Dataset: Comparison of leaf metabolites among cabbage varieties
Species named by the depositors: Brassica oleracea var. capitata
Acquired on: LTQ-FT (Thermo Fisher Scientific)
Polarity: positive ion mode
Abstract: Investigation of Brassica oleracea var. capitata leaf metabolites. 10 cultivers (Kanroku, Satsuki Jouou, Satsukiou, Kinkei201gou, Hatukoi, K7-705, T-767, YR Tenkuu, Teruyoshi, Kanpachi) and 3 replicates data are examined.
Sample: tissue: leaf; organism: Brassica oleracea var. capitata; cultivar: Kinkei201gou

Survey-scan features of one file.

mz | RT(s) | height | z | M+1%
376.021 | 3042 | 1.5e4 | - | -
851.254 | 3042 | 8.9e3 | - | -
1102.637 | 3042 | 8.7e3 | - | -
717.527 | 3042 | 7.6e3 | - | -
1083.621 | 3042 | 7.3e3 | - | -
1023.784 | 3044 | 1.1e4 | - | -
540.947 | 3046 | 3.2e4 | - | -
871.552 | 3046 | 8.5e3 | - | -
780.554 | 3047 | 4.6e4 | 1 | 53
589.483 | 3047 | 2.1e4 | - | -
712.500 | 3047 | 1.4e4 | - | -
609.238 | 3047 | 9.6e3 | - | -
885.554 | 3047 | 9.0e3 | - | -
1140.702 | 3047 | 8.6e3 | - | -
308.001 | 3049 | 4.0e4 | - | -
382.029 | 3049 | 3.9e4 | - | -
726.480 | 3049 | 1.5e4 | - | -
1125.726 | 3049 | 1.5e4 | - | -
930.615 | 3049 | 1.3e4 | - | -
702.523 | 3049 | 7.2e3 | - | -
769.566 | 3051 | 2.3e4 | - | -
1022.770 | 3051 | 1.9e4 | - | -
574.491 | 3051 | 1.2e4 | - | -
1104.708 | 3051 | 9.7e3 | - | -
810.901 | 3052 | 2.0e4 | - | -
612.208 | 3052 | 1.0e4 | - | -
666.603 | 3052 | 1.0e4 | - | -
307.993 | 3052 | 9.0e3 | - | -
702.474 | 3052 | 8.7e3 | - | -
381.026 | 3052 | 8.3e3 | - | -
1125.761 | 3052 | 7.9e3 | - | -
1138.844 | 3052 | 7.3e3 | - | -
1060.513 | 3054 | 1.1e4 | - | -
1114.848 | 3054 | 8.8e3 | - | -
621.271 | 3054 | 8.2e3 | - | -
419.315 | 3056 | 3.4e4 | - | -
1165.154 | 3056 | 8.2e3 | - | -
382.038 | 3056 | 7.1e3 | - | -
716.523 | 3058 | 2.3e4 | - | -
376.021 | 3058 | 2.1e4 | - | -
738.481 | 3058 | 1.1e4 | - | -
598.491 | 3058 | 9.2e3 | - | -
599.503 | 3058 | 8.8e3 | - | -
828.657 | 3059 | 1.6e4 | 1 | 63
1024.787 | 3059 | 1.1e4 | - | -
1101.564 | 3059 | 6.4e3 | - | -
702.537 | 3061 | 1.9e4 | - | -
615.404 | 3061 | 1.6e4 | - | -
731.462 | 3061 | 1.2e4 | - | -
736.492 | 3061 | 1.1e4 | - | -
381.035 | 3063 | 4.9e4 | - | -
539.627 | 3063 | 1.6e4 | - | -
851.252 | 3063 | 1.5e4 | - | -
1295.764 | 3063 | 1.2e4 | - | -
946.647 | 3063 | 1.1e4 | - | -
269.814 | 3063 | 1.1e4 | - | -
223.528 | 3063 | 9.3e3 | - | -
685.452 | 3063 | 7.9e3 | - | -
308.000 | 3064 | 3.7e4 | - | -
810.400 | 3064 | 2.9e4 | 1 | 41
470.357 | 3064 | 1.3e4 | - | -
1084.516 | 3064 | 1.2e4 | - | -
777.234 | 3064 | 1.1e4 | - | -
726.469 | 3064 | 6.9e3 | - | -
1100.714 | 3066 | 3.5e4 | - | -
309.998 | 3066 | 3.3e4 | - | -
430.371 | 3066 | 1.3e4 | - | -
630.191 | 3066 | 1.2e4 | - | -
1027.592 | 3066 | 7.5e3 | - | -
643.588 | 3069 | 1.1e4 | - | -
1062.510 | 3069 | 1.0e4 | - | -
336.326 | 3071 | 1.8e4 | - | -
235.185 | 3071 | 1.6e4 | - | -
1101.632 | 3071 | 1.6e4 | - | -
266.232 | 3071 | 1.3e4 | - | -
1124.798 | 3071 | 1.1e4 | - | -
704.211 | 3071 | 9.7e3 | - | -
381.035 | 3073 | 4.9e4 | - | -
376.021 | 3073 | 1.9e4 | - | -
366.272 | 3073 | 1.8e4 | - | -
639.281 | 3073 | 1.7e4 | - | -
924.272 | 3073 | 1.4e4 | - | -
725.495 | 3073 | 1.0e4 | - | -
1041.814 | 3073 | 8.2e3 | - | -
1119.767 | 3073 | 8.1e3 | - | -
611.169 | 3073 | 6.9e3 | - | -
537.149 | 3073 | 6.5e3 | - | -
658.510 | 3075 | 1.7e4 | - | -
1443.052 | 3075 | 1.1e4 | - | -
811.375 | 3075 | 8.8e3 | - | -
380.013 | 3075 | 6.9e3 | - | -
873.581 | 3077 | 3.1e4 | - | -
1340.838 | 3077 | 2.1e4 | - | -
733.582 | 3077 | 1.9e4 | - | -
754.545 | 3077 | 1.8e4 | - | -
871.620 | 3077 | 1.2e4 | - | -
555.175 | 3077 | 1.2e4 | - | -
1114.726 | 3077 | 1.0e4 | - | -
655.277 | 3078 | 2.6e4 | - | -
380.022 | 3078 | 2.5e4 | - | -
1464.122 | 3078 | 2.5e4 | 1 | 67
871.552 | 3078 | 1.7e4 | - | -
733.596 | 3078 | 1.4e4 | - | -
1176.194 | 3078 | 1.4e4 | 2 | 159
657.266 | 3078 | 1.0e4 | - | -
497.111 | 3078 | 9.1e3 | - | -
1119.653 | 3080 | 1.6e4 | - | -
1085.693 | 3080 | 1.4e4 | - | -
612.208 | 3080 | 1.2e4 | - | -
1102.638 | 3080 | 1.0e4 | - | -
610.271 | 3080 | 1.0e4 | - | -
733.478 | 3080 | 8.6e3 | - | -
382.029 | 3082 | 3.5e4 | - | -
1147.758 | 3082 | 1.4e4 | - | -
1442.041 | 3082 | 1.3e4 | - | -
470.357 | 3082 | 1.1e4 | - | -
796.595 | 3082 | 8.8e3 | - | -
378.048 | 3084 | 9.3e3 | - | -
612.289 | 3084 | 8.7e3 | - | -
309.997 | 3086 | 3.5e4 | - | -
376.021 | 3086 | 2.4e4 | - | -
237.187 | 3086 | 7.0e3 | - | -
1123.824 | 3086 | 7.0e3 | - | -
378.018 | 3087 | 2.1e4 | - | -
1341.842 | 3087 | 1.9e4 | - | -
235.174 | 3087 | 1.9e4 | - | -
1146.756 | 3087 | 1.3e4 | - | -
1441.038 | 3087 | 1.2e4 | - | -
1118.795 | 3087 | 8.6e3 | - | -
1101.546 | 3087 | 8.5e3 | - | -
381.035 | 3089 | 5.2e4 | - | -
366.272 | 3089 | 2.0e4 | - | -
1039.796 | 3089 | 2.0e4 | - | -
1125.762 | 3089 | 1.3e4 | - | -
555.177 | 3089 | 1.0e4 | - | -
728.367 | 3089 | 9.3e3 | - | -
803.564 | 3089 | 6.3e3 | - | -
614.483 | 3091 | 1.7e4 | - | -
397.382 | 3091 | 1.5e4 | - | -
1104.707 | 3091 | 1.2e4 | - | -
1102.616 | 3091 | 8.2e3 | - | -
1466.129 | 3093 | 1.0e4 | - | -
1120.662 | 3093 | 1.0e4 | - | -
382.029 | 3094 | 4.6e4 | - | -
610.306 | 3094 | 7.3e3 | - | -
1038.793 | 3096 | 2.5e4 | - | -
311.995 | 3096 | 1.7e4 | - | -
640.287 | 3096 | 1.5e4 | - | -
1088.522 | 3096 | 1.3e4 | - | -
429.373 | 3096 | 1.1e4 | - | -
391.284 | 3098 | 5.2e4 | - | -
1015.796 | 3098 | 1.6e4 | - | -
843.656 | 3098 | 1.1e4 | - | -
811.920 | 3100 | 2.1e4 | - | -
1040.811 | 3100 | 1.2e4 | 1 | 62
657.265 | 3100 | 1.0e4 | - | -
376.051 | 3100 | 1.0e4 | - | -
570.458 | 3102 | 2.1e4 | - | -
842.695 | 3102 | 1.4e4 | - | -
731.462 | 3102 | 1.3e4 | - | -
704.209 | 3102 | 1.1e4 | - | -
1444.403 | 3102 | 9.3e3 | - | -
308.000 | 3103 | 4.8e4 | - | -
1294.760 | 3103 | 2.5e4 | - | -
378.018 | 3103 | 2.3e4 | - | -
1102.635 | 3103 | 9.8e3 | - | -
726.472 | 3103 | 8.6e3 | - | -
1124.505 | 3103 | 7.4e3 | - | -
842.626 | 3105 | 2.0e4 | - | -
872.528 | 3105 | 1.6e4 | - | -
1372.380 | 3105 | 1.6e4 | - | -
1127.692 | 3105 | 1.4e4 | - | -
641.270 | 3105 | 1.4e4 | - | -
818.413 | 3105 | 1.3e4 | - | -
610.312 | 3105 | 1.0e4 | - | -
1014.792 | 3107 | 2.8e4 | - | -
999.559 | 3107 | 2.7e4 | - | -
852.251 | 3109 | 1.1e4 | - | -
842.715 | 3109 | 1.1e4 | - | -
842.653 | 3110 | 2.4e4 | - | -
625.276 | 3110 | 2.3e4 | - | -
541.282 | 3110 | 1.9e4 | - | -
1368.383 | 3110 | 1.6e4 | - | -
359.750 | 3110 | 1.6e4 | - | -
539.629 | 3110 | 1.3e4 | - | -
539.610 | 3110 | 1.1e4 | - | -
1231.747 | 3110 | 1.1e4 | - | -
1084.512 | 3110 | 9.7e3 | - | -
732.465 | 3110 | 7.6e3 | - | -
309.997 | 3112 | 3.8e4 | - | -
1000.563 | 3112 | 1.7e4 | - | -
768.313 | 3112 | 1.3e4 | - | -
702.537 | 3112 | 9.9e3 | - | -
359.757 | 3112 | 9.4e3 | - | -
376.021 | 3114 | 2.7e4 | - | -
1371.382 | 3114 | 1.4e4 | - | -
526.431 | 3114 | 1.4e4 | - | -
235.185 | 3114 | 1.4e4 | - | -
717.526 | 3114 | 1.1e4 | - | -
778.228 | 3114 | 9.8e3 | - | -
766.316 | 3114 | 8.7e3 | - | -
712.499 | 3114 | 8.4e3 | - | -
740.523 | 3115 | 1.9e4 | - | -
1139.615 | 3115 | 9.8e3 | - | -
874.585 | 3115 | 9.8e3 | - | -
223.526 | 3115 | 8.6e3 | - | -
308.000 | 3117 | 5.1e4 | - | -
377.047 | 3117 | 1.8e4 | - | -
381.036 | 3119 | 5.0e4 | - | -
1317.755 | 3119 | 3.6e4 | 1 | 81
1293.756 | 3119 | 3.0e4 | - | -
1295.764 | 3119 | 1.3e4 | - | -
609.238 | 3119 | 1.1e4 | - | -
1120.660 | 3119 | 8.6e3 | - | -
381.041 | 3119 | 7.8e3 | - | -
1140.739 | 3119 | 6.7e3 | - | -
998.291 | 3120 | 1.2e4 | - | -
777.234 | 3120 | 1.2e4 | - | -
378.051 | 3120 | 8.2e3 | - | -
1083.657 | 3120 | 7.1e3 | - | -
307.994 | 3120 | 6.8e3 | - | -
957.576 | 3120 | 6.7e3 | - | -
961.586 | 3122 | 3.0e4 | 1 | 62
871.524 | 3122 | 2.2e4 | - | -
811.403 | 3122 | 1.1e4 | - | -
1086.509 | 3122 | 7.7e3 | - | -
308.000 | 3124 | 4.7e4 | - | -
1370.382 | 3124 | 2.4e4 | - | -
1146.756 | 3124 | 1.1e4 | - | -
824.554 | 3124 | 1.1e4 | - | -
610.306 | 3124 | 8.8e3 | - | -
1445.407 | 3124 | 7.5e3 | - | -
495.114 | 3126 | 3.0e4 | - | -
482.405 | 3126 | 1.5e4 | - | -
924.272 | 3126 | 1.4e4 | - | -
977.560 | 3126 | 1.3e4 | - | -
555.175 | 3126 | 1.2e4 | - | -
1280.218 | 3127 | 1.5e4 | - | -
864.655 | 3127 | 1.4e4 | - | -
843.629 | 3127 | 1.2e4 | - | -
1023.785 | 3127 | 9.5e3 | - | -
727.330 | 3127 | 7.1e3 | - | -
397.383 | 3129 | 2.1e4 | - | -
777.552 | 3129 | 1.7e4 | - | -
1219.780 | 3129 | 1.3e4 | - | -
1065.637 | 3129 | 9.9e3 | - | -
382.038 | 3129 | 9.8e3 | - | -
1101.613 | 3129 | 8.9e3 | - | -
643.587 | 3131 | 1.4e4 | - | -
1140.577 | 3132 | 1.5e4 | - | -
614.484 | 3132 | 8.7e3 | - | -
378.018 | 3134 | 2.2e4 | - | -
379.045 | 3134 | 1.3e4 | - | -
851.253 | 3134 | 1.2e4 | - | -
1444.403 | 3134 | 1.2e4 | - | -
1383.401 | 3134 | 8.4e3 | - | -
380.027 | 3136 | 3.1e4 | - | -
702.474 | 3136 | 8.8e3 | - | -
872.624 | 3136 | 6.6e3 | - | -
470.357 | 3137 | 1.1e4 | - | -
352.321 | 3137 | 1.0e4 | - | -
1125.614 | 3139 | 2.3e4 | - | -
776.233 | 3139 | 1.8e4 | - | -
617.506 | 3139 | 9.5e3 | - | -
726.328 | 3140 | 1.5e4 | - | -
728.366 | 3140 | 1.3e4 | - | -
1372.383 | 3140 | 1.3e4 | - | -
794.537 | 3140 | 9.2e3 | - | -
1139.732 | 3140 | 8.9e3 | - | -
1123.753 | 3142 | 4.6e4 | 1 | 64
584.422 | 3142 | 1.7e4 | - | -
628.208 | 3142 | 6.9e3 | - | -
308.000 | 3143 | 3.6e4 | - | -
1121.642 | 3143 | 2.1e4 | - | -
998.574 | 3143 | 2.0e4 | - | -
703.214 | 3143 | 1.5e4 | - | -
1140.702 | 3143 | 1.2e4 | - | -
583.416 | 3143 | 9.9e3 | - | -
1369.384 | 3145 | 2.0e4 | - | -
800.538 | 3145 | 1.5e4 | - | -
1124.796 | 3145 | 1.0e4 | - | -
716.230 | 3145 | 7.2e3 | - | -
1123.534 | 3146 | 2.9e4 | 1 | 59
1118.767 | 3146 | 1.2e4 | - | -
607.393 | 3146 | 8.7e3 | - | -
607.221 | 3148 | 1.6e4 | - | -
223.530 | 3148 | 1.6e4 | - | -
997.570 | 3150 | 3.1e4 | - | -
799.534 | 3150 | 3.0e4 | - | -
623.287 | 3150 | 2.3e4 | - | -
701.283 | 3150 | 2.2e4 | - | -
608.329 | 3151 | 2.1e4 | - | -
1495.764 | 3151 | 2.0e4 | - | -
1386.828 | 3151 | 1.5e4 | - | -
223.525 | 3151 | 1.3e4 | - | -
810.958 | 3151 | 7.3e3 | - | -
841.467 | 3153 | 3.7e4 | 1 | 43
794.562 | 3153 | 1.1e4 | - | -
1140.622 | 3153 | 1.1e4 | - | -
381.041 | 3153 | 1.0e4 | - | -
1123.829 | 3153 | 9.1e3 | - | -
639.282 | 3155 | 3.4e4 | 1 | 49
606.284 | 3155 | 2.4e4 | - | -
726.379 | 3155 | 2.0e4 | - | -
1315.767 | 3155 | 1.8e4 | - | -
495.104 | 3155 | 6.4e3 | - | -
1213.494 | 3157 | 3.6e4 | 1 | 75
607.233 | 3157 | 2.7e4 | 1 | 47
1217.571 | 3158 | 2.8e4 | - | -
1213.670 | 3158 | 2.5e4 | 1 | 76
1216.597 | 3160 | 2.5e4 | - | -
811.920 | 3160 | 2.3e4 | - | -
608.339 | 3160 | 1.7e4 | - | -
608.356 | 3160 | 1.2e4 | - | -
724.308 | 3160 | 8.9e3 | - | -
1215.559 | 3162 | 3.4e4 | - | -
629.274 | 3162 | 2.9e4 | - | -
1122.645 | 3162 | 1.8e4 | - | -
724.337 | 3164 | 2.3e4 | - | -
724.402 | 3164 | 1.3e4 | - | -
309.997 | 3165 | 3.1e4 | - | -
1118.652 | 3165 | 1.3e4 | - | -
1105.669 | 3167 | 4.0e4 | 1 | 73
1216.567 | 3167 | 3.3e4 | - | -
817.661 | 3167 | 2.5e4 | - | -
235.186 | 3167 | 1.1e4 | - | -
607.350 | 3167 | 9.8e3 | - | -
1141.586 | 3167 | 6.8e3 | - | -
655.249 | 3167 | 6.5e3 | - | -
376.021 | 3169 | 2.2e4 | - | -
1332.646 | 3169 | 1.4e4 | 1 | 84
470.357 | 3169 | 1.1e4 | - | -
1127.693 | 3170 | 1.6e4 | - | -
607.222 | 3170 | 1.3e4 | - | -
223.534 | 3170 | 1.2e4 | - | -
726.324 | 3172 | 1.9e4 | - | -
724.343 | 3172 | 1.6e4 | 1 | 73
1142.660 | 3173 | 2.0e4 | - | -
1123.794 | 3173 | 1.6e4 | 1 | 69
1114.733 | 3173 | 8.5e3 | - | -
702.214 | 3175 | 3.6e4 | - | -
382.029 | 3175 | 2.9e4 | - | -
1123.505 | 3175 | 9.8e3 | - | -
640.286 | 3175 | 9.0e3 | - | -
376.021 | 3177 | 2.2e4 | - | -
1495.766 | 3177 | 1.6e4 | - | -
998.769 | 3177 | 1.1e4 | - | -
816.657 | 3178 | 4.8e4 | - | -
308.000 | 3178 | 3.7e4 | - | -
1139.578 | 3178 | 1.8e4 | - | -
1119.651 | 3178 | 1.2e4 | - | -
376.052 | 3178 | 8.2e3 | - | -
871.523 | 3180 | 1.3e4 | - | -
1107.675 | 3180 | 1.3e4 | - | -
643.588 | 3180 | 1.2e4 | - | -
377.035 | 3180 | 1.1e4 | - | -
1065.641 | 3180 | 1.0e4 | - | -
816.613 | 3180 | 9.0e3 | - | -
871.548 | 3180 | 6.7e3 | - | -
997.767 | 3181 | 1.4e4 | - | -
1139.733 | 3181 | 1.0e4 | - | -
378.049 | 3181 | 8.5e3 | - | -
702.524 | 3181 | 7.0e3 | - | -
377.046 | 3183 | 1.5e4 | - | -
237.187 | 3183 | 8.3e3 | - | -
726.328 | 3185 | 2.3e4 | - | -
1021.766 | 3185 | 1.5e4 | - | -
666.603 | 3185 | 1.3e4 | - | -
924.273 | 3185 | 1.2e4 | - | -
610.211 | 3185 | 8.5e3 | - | -
381.030 | 3185 | 6.4e3 | - | -
810.901 | 3186 | 2.2e4 | 2 | 77
266.232 | 3186 | 1.3e4 | - | -
1372.380 | 3186 | 1.1e4 | - | -
236.182 | 3188 | 3.6e4 | - | -
235.165 | 3188 | 2.3e4 | - | -
629.194 | 3188 | 1.8e4 | - | -
1383.399 | 3188 | 1.3e4 | - | -
733.478 | 3188 | 1.3e4 | - | -
641.270 | 3188 | 1.0e4 | - | -
724.335 | 3188 | 9.7e3 | - | -
1140.737 | 3188 | 7.7e3 | - | -
1318.758 | 3189 | 1.7e4 | - | -
495.098 | 3189 | 9.4e3 | - | -
810.537 | 3191 | 8.6e3 | - | -
810.939 | 3191 | 7.2e3 | - | -
1139.573 | 3193 | 1.9e4 | - | -
726.391 | 3193 | 1.2e4 | - | -
727.328 | 3193 | 9.7e3 | - | -
497.111 | 3194 | 1.8e4 | - | -
266.232 | 3194 | 1.2e4 | - | -
352.259 | 3194 | 1.1e4 | - | -
1385.396 | 3194 | 8.8e3 | - | -
810.454 | 3194 | 8.8e3 | - | -
728.366 | 3196 | 2.0e4 | - | -
380.041 | 3196 | 1.8e4 | - | -
818.914 | 3196 | 1.0e4 | - | -
1294.760 | 3197 | 1.4e4 | - | -
555.175 | 3197 | 1.1e4 | - | -
1317.754 | 3199 | 2.5e4 | - | -
